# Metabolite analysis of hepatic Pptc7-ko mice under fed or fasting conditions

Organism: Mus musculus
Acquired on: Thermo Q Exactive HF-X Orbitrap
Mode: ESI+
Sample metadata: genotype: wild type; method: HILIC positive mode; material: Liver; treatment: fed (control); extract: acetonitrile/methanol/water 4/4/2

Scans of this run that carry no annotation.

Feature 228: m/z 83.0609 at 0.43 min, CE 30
55.0549[1]
56.0501[4]
83.0609[100]

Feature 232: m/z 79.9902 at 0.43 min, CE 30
50.9542[35]
53.0392[100]
66.9814[42]

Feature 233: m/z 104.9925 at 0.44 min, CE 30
59.0691[37]
61.0847[37]
79.0546[100]
103.0543[44]

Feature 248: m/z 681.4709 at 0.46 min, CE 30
119.0857[100]
133.0647[2]

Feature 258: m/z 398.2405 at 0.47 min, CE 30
398.2411[100]

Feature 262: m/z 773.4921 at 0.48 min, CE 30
398.2410[100]

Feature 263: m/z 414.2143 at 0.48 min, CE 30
414.2148[100]
414.3232[2]

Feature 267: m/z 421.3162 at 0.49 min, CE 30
376.2590[100]

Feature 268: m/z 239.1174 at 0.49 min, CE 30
120.0809[8]
239.1177[100]

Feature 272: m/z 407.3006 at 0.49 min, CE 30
376.2589[100]
390.2742[2]

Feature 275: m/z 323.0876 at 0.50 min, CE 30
156.1018[100]
194.0091[23]

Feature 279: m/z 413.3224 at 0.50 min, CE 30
119.0856[1]
129.0546[1]
133.0647[3]
413.3231[100]

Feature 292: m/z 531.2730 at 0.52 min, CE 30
119.0857[100]
133.0647[13]

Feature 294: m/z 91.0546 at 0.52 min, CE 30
65.0392[13]
91.0547[100]

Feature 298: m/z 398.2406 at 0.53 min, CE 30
119.0856[1]
398.2408[100]

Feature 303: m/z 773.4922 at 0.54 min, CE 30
398.2408[100]

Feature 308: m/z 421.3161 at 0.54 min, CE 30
376.2590[100]

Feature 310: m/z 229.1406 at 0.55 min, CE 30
176.1511[1]
229.1408[100]

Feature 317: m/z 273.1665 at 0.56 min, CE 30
273.1670[100]

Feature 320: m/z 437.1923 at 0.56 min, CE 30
303.1197[2]
437.1929[100]

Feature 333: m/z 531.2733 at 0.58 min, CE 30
119.0857[100]
126.0219[13]
133.0647[12]
317.2257[4]
335.2361[18]
353.2467[9]
371.2574[4]
460.2506[9]
478.2614[8]
496.2717[4]

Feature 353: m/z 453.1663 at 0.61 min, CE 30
86.8904[1]
90.0034[1]
92.9373[1]
121.1241[1]
126.0215[1]
293.3080[1]
298.7075[1]
300.0641[2]
322.2468[1]
345.7932[1]
435.3297[4]
453.1646[100]

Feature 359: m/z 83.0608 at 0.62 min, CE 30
55.0549[10]
56.0501[3]
58.9010[1]
83.0609[100]

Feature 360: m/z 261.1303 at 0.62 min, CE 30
261.1305[100]

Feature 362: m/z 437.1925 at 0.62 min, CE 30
303.1196[2]
437.1931[100]

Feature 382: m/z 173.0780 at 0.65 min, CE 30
145.1010[2]
173.0782[100]

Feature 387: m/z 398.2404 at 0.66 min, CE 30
398.2408[100]

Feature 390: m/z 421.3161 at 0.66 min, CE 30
376.2589[100]

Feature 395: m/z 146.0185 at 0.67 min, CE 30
58.0657[52]
66.0956[38]
87.0445[63]
96.9594[36]
104.9925[69]
105.0448[37]
105.0702[84]
121.9664[100]
122.9697[58]
132.9251[35]

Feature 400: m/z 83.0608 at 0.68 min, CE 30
55.0549[3]
56.0501[3]
83.0608[100]
